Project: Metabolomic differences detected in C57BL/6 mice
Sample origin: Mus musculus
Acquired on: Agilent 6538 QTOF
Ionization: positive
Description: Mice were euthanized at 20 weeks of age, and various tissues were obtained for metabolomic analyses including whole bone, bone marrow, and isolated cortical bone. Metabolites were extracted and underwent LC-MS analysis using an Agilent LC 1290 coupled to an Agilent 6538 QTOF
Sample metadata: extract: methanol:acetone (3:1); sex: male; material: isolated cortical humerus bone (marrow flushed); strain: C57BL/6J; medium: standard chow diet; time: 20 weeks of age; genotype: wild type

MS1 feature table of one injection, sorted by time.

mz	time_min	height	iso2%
467.287	2.39	2.3e3	-
480.277	2.39	2.3e3	-
510.336	2.39	2.1e3	-
592.374	2.39	2.0e3	-
916.830	2.39	1.9e3	-
1069.799	2.39	1.6e3	-
369.880	2.39	1.4e3	-
326.373	2.42	6.1e3	-
489.813	2.42	5.7e3	-
227.950	2.42	3.6e3	-
505.312	2.42	3.6e3	-
1001.552	2.42	3.1e3	-
541.340	2.42	2.9e3	-
957.641	2.42	2.7e3	-
482.811	2.42	2.6e3	-
113.105	2.42	2.4e3	-
189.067	2.42	2.3e3	-
508.797	2.42	1.8e3	-
862.782	2.42	1.7e3	-
274.121	2.42	1.7e3	-
304.292	2.44	7.9e3	-
551.305	2.44	7.7e3	-
103.092	2.44	6.8e3	-
270.311	2.44	5.6e3	-
112.072	2.44	3.8e3	-
497.315	2.44	3.7e3	-
710.829	2.44	2.6e3	-
200.138	2.44	2.4e3	-
1365.693	2.44	2.1e3	-
753.826	2.46	7.3e3	-
481.879	2.46	6.7e3	-
345.902	2.46	6.6e3	-
413.891	2.46	5.9e3	-
341.357	2.46	4.9e3	-
974.774	2.46	4.9e3	-
192.941	2.46	4.8e3	-
1042.759	2.46	4.5e3	-
1110.745	2.46	4.0e3	-
1178.733	2.46	3.8e3	-
886.564	2.46	3.4e3	-
453.164	2.46	3.1e3	-
1263.714	2.46	3.0e3	-
277.917	2.46	2.9e3	-
1212.723	2.46	2.9e3	-
204.118	2.46	2.8e3	-
1195.729	2.46	2.7e3	-
563.350	2.46	2.6e3	-
233.906	2.46	2.5e3	-
1331.700	2.46	2.5e3	-
114.088	2.46	2.4e3	-
506.877	2.46	2.3e3	-
142.082	2.46	2.3e3	-
1280.723	2.46	2.1e3	-
1484.665	2.46	1.8e3	-
950.539	2.46	1.6e3	-
593.890	2.46	1.6e3	-
1467.678	2.46	1.5e3	-
685.842	2.48	7.7e3	-
838.804	2.48	7.6e3	-
821.808	2.48	7.1e3	-
328.917	2.48	6.5e3	-
906.788	2.48	6.0e3	-
957.785	2.48	5.3e3	-
1008.774	2.48	4.5e3	-
1059.751	2.48	4.1e3	-
1127.744	2.48	3.6e3	-
1144.746	2.48	3.3e3	-
313.325	2.48	3.0e3	-
287.967	2.48	2.7e3	-
465.260	2.48	2.2e3	-
423.211	2.48	2.2e3	-
658.817	2.48	2.0e3	-
1399.684	2.48	2.0e3	-
743.795	2.48	1.9e3	-
865.838	2.48	1.7e3	-
727.824	2.48	1.6e3	-
344.222	2.51	7.2e3	-
889.798	2.51	6.8e3	-
389.175	2.51	5.2e3	-
1093.756	2.51	3.7e3	-
1161.742	2.51	3.0e3	-
1229.727	2.51	2.8e3	-
353.910	2.51	2.5e3	-
508.915	2.51	2.0e3	-
1035.630	2.51	2.0e3	-
1314.707	2.51	1.9e3	-
811.780	2.51	1.8e3	-
726.811	2.51	1.7e3	-
668.844	2.53	7.6e3	-
1025.768	2.53	4.9e3	-
256.957	2.53	2.8e3	-
1246.722	2.53	2.6e3	-
710.839	2.53	2.6e3	-
931.790	2.53	1.9e3	-
1000.800	2.53	1.8e3	-
930.773	2.53	1.4e3	-
444.397	2.53	1.3e3	-
515.882	2.55	7.9e3	-
804.819	2.55	7.0e3	-
1021.617	2.55	6.9e3	22
